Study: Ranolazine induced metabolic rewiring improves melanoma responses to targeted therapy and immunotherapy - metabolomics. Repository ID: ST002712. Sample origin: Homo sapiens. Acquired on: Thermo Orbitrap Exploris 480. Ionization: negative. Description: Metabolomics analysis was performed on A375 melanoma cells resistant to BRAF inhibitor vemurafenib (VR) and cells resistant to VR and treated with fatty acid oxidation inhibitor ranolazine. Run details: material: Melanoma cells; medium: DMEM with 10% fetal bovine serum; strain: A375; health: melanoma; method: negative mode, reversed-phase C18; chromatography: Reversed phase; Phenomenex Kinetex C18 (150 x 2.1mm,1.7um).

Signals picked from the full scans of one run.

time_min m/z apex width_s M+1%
2.33 907.534 1.5e6 3 54
2.34 233.155 7.9e5 1 19
2.34 819.520 1.5e6 3 46
2.34 297.244 7.3e5 2 17
2.35 185.155 1.4e6 1 11
2.35 333.228 1.9e6 1 19
2.35 158.939 9.4e5 1 -
2.35 433.317 7.6e5 2 21
2.37 117.929 3.1e6 7 -
2.37 165.041 1.1e6 1 -
2.38 114.934 1.4e6 2 -
2.38 116.929 2.0e7 1 -
2.39 857.519 1.0e7 3 48
2.39 775.550 3.5e6 8 -
2.39 158.939 1.1e6 3 -
2.39 883.534 3.9e7 2 51
2.39 98.171 2.0e6 2 -
2.40 116.929 2.8e7 2 -
2.40 117.929 3.2e6 2 -
2.40 114.934 1.6e6 6 -
2.40 776.553 1.5e6 8 -
2.42 205.160 1.2e6 1 18
2.42 909.550 2.8e6 2 53
2.42 250.145 7.3e5 1 21
2.43 116.929 2.7e7 3 -
2.43 117.929 3.1e6 1 -
2.43 83.025 1.6e6 4 -
2.43 158.939 1.2e6 2 -
2.43 431.302 1.1e6 3 36
2.43 833.519 6.3e6 4 -
2.43 807.503 1.7e6 3 56
2.43 835.526 8.6e5 5 -
2.43 407.257 7.7e5 2 -
2.45 529.466 1.3e6 1 34
2.45 199.170 4.0e6 2 13
2.46 158.939 1.3e6 1 -
2.47 297.244 7.6e5 2 20
2.47 117.929 3.5e6 8 -
2.47 834.522 2.9e6 4 -
2.47 83.025 1.5e6 3 -
2.48 859.534 6.1e6 4 47
2.50 114.934 1.3e6 1 -
2.51 871.534 3.2e6 4 45
2.52 897.550 9.9e5 5 -
2.54 141.017 1.7e6 8 -
2.54 301.217 1.8e6 2 24
2.54 114.934 1.3e6 4 -
2.56 361.260 3.3e7 2 21
2.56 337.215 8.4e6 2 17
2.56 347.244 4.3e6 2 18
2.56 401.164 1.9e6 1 20
2.56 445.239 7.0e5 11 20
2.56 443.242 1.6e6 13 -
2.56 766.539 1.3e6 8 51
2.56 511.359 1.2e6 20 -
2.56 746.514 7.9e5 6 -
2.56 128.010 7.5e5 3 -
2.56 297.244 7.4e5 3 -
2.57 909.550 2.5e6 4 63
2.57 213.186 1.4e6 2 13
2.57 158.939 1.7e6 4 -
2.57 134.895 1.6e6 1 -
2.57 114.934 1.4e6 2 -
2.58 848.538 7.4e5 5 -
2.60 117.929 3.3e6 5 -
2.60 847.534 1.5e6 4 -
2.60 116.929 2.8e7 2 -
2.60 141.017 1.7e6 5 -
2.60 134.895 1.6e6 4 -
2.60 112.986 7.3e5 5 -
2.60 158.939 1.6e6 2 -
2.60 114.934 1.5e6 2 -
2.61 365.265 5.6e6 30 -
2.62 327.233 3.2e6 2 25
2.63 114.934 1.5e6 1 -
2.64 158.939 1.5e6 2 -
2.64 114.934 1.3e6 2 -
2.65 83.025 5.2e6 1 3
2.65 145.052 2.8e6 1 -
2.65 131.036 1.2e6 1 -
2.65 65.015 1.0e6 1 -
2.66 116.929 2.8e7 1 0
2.66 98.395 2.3e6 1 -
2.66 114.934 1.3e6 1 -
2.67 117.929 3.8e6 2 10
2.67 158.939 1.7e6 2 -
2.67 769.502 1.1e6 3 45
2.67 116.929 3.6e7 3 0
2.67 98.506 3.1e6 1 -
2.68 98.507 3.8e6 2 -
2.69 117.929 3.9e6 1 10
2.69 98.618 1.1e6 2 -
2.69 114.934 1.8e6 3 -
2.70 116.929 3.3e7 2 0
2.70 98.506 5.1e6 1 -
2.70 885.549 1.9e8 3 53
2.70 98.395 9.6e6 2 -
2.70 117.929 4.0e6 9 -
2.70 311.169 2.9e6 6 21
2.70 325.184 2.5e6 8 17
2.70 158.939 2.1e6 1 -
2.70 339.200 1.4e6 8 18
2.70 536.381 1.4e6 33 -
2.70 366.269 1.2e6 28 9
2.70 510.365 1.0e6 21 -
2.70 297.153 1.0e6 6 16
2.70 351.231 1.0e6 1 16
2.70 265.148 7.8e5 18 19
2.70 112.986 7.4e5 4 -
2.70 227.202 9.4e6 1 16
2.70 557.497 1.2e6 2 34
2.72 303.233 9.0e6 2 23
2.72 341.270 1.5e6 2 18
2.72 633.528 7.9e5 1 46
2.72 719.487 5.7e6 5 -
2.72 911.566 5.6e6 3 54
2.72 367.262 2.2e6 29 -
2.73 158.939 1.4e6 1 -
2.73 116.929 3.0e7 3 -
2.73 114.934 1.4e6 4 -
2.74 693.471 1.5e6 4 38
2.74 329.249 2.3e6 2 23
2.74 720.490 2.2e6 5 26
2.74 83.025 1.4e6 1 -
2.75 253.217 2.1e6 3 18
2.75 158.939 1.6e6 1 -
2.77 861.550 9.7e6 4 48
2.77 745.503 4.9e6 7 -
2.77 417.322 2.4e6 8 -
2.77 158.939 1.6e6 1 -
2.77 429.213 7.6e5 1 29
2.78 835.534 7.2e6 5 50
2.78 509.362 3.3e6 20 -
2.78 112.986 7.3e5 4 -
2.79 114.934 1.5e6 6 -
2.80 141.017 1.2e6 6 6
2.80 116.929 2.6e7 2 -
2.81 83.025 1.5e6 4 -
2.81 279.233 2.6e6 2 18
2.81 118.927 7.4e5 15 -
2.82 141.017 1.1e6 2 -
2.83 116.929 2.4e7 2 -
2.83 241.217 2.3e6 2 -
2.83 134.895 2.2e6 2 -
2.83 771.518 1.8e6 6 -
2.83 393.278 1.2e6 15 25
2.83 158.939 1.6e6 8 -
2.85 299.259 7.1e5 2 -
2.86 389.291 2.0e8 4 24
2.86 365.246 7.2e7 5 21
2.86 375.275 4.5e7 3 22
2.86 429.195 1.5e7 2 23
2.86 659.547 1.1e7 1 40
2.86 766.539 7.3e6 3 45
2.86 722.513 5.2e6 4 45
2.86 255.233 4.2e6 2 12
2.86 746.512 3.3e6 4 64
2.86 117.929 2.4e6 2 -
2.86 128.010 1.8e6 7 -
2.86 772.525 1.3e6 6 45
2.86 774.546 1.1e6 3 -
2.86 792.555 1.0e6 3 -
2.86 701.521 9.5e5 2 40
2.86 740.524 9.2e5 4 53
2.86 613.541 8.7e5 3 29
2.86 427.200 8.2e5 1 -
2.86 585.510 7.4e5 4 49
2.87 202.079 2.5e6 4 16
2.87 764.524 2.3e6 3 49
2.88 748.529 3.2e6 3 50
2.88 790.539 2.2e6 3 57
2.88 714.508 1.5e6 3 41
2.88 571.494 7.1e6 2 39
2.88 241.217 5.4e6 1 17
2.88 367.252 1.1e6 5 -
2.88 227.399 7.7e5 4 -
2.89 117.929 1.9e6 1 -
2.89 116.929 2.3e7 3 -
2.91 134.895 7.7e5 2 -
2.93 134.895 1.2e6 1 -
2.93 443.242 8.4e5 8 22
2.93 587.339 8.1e5 20 40
2.94 389.309 2.5e7 22 22
2.94 116.929 2.4e7 3 0
2.94 509.362 4.0e6 24 34
2.94 887.566 2.0e6 7 53
2.94 733.503 1.8e6 5 36
2.94 375.293 4.3e6 12 -
2.94 117.929 2.7e6 3 -
2.94 134.895 2.5e6 1 -
2.94 158.939 1.6e6 4 -
2.94 112.986 7.5e5 4 -
2.96 415.307 1.7e6 3 28
2.96 391.262 1.0e6 4 -
2.96 376.297 8.8e5 12 -
2.97 116.929 1.8e7 2 -
2.98 116.929 1.9e7 2 -
2.99 331.264 1.4e6 2 29
3.02 117.929 2.5e6 4 -
3.02 114.934 1.1e6 5 -
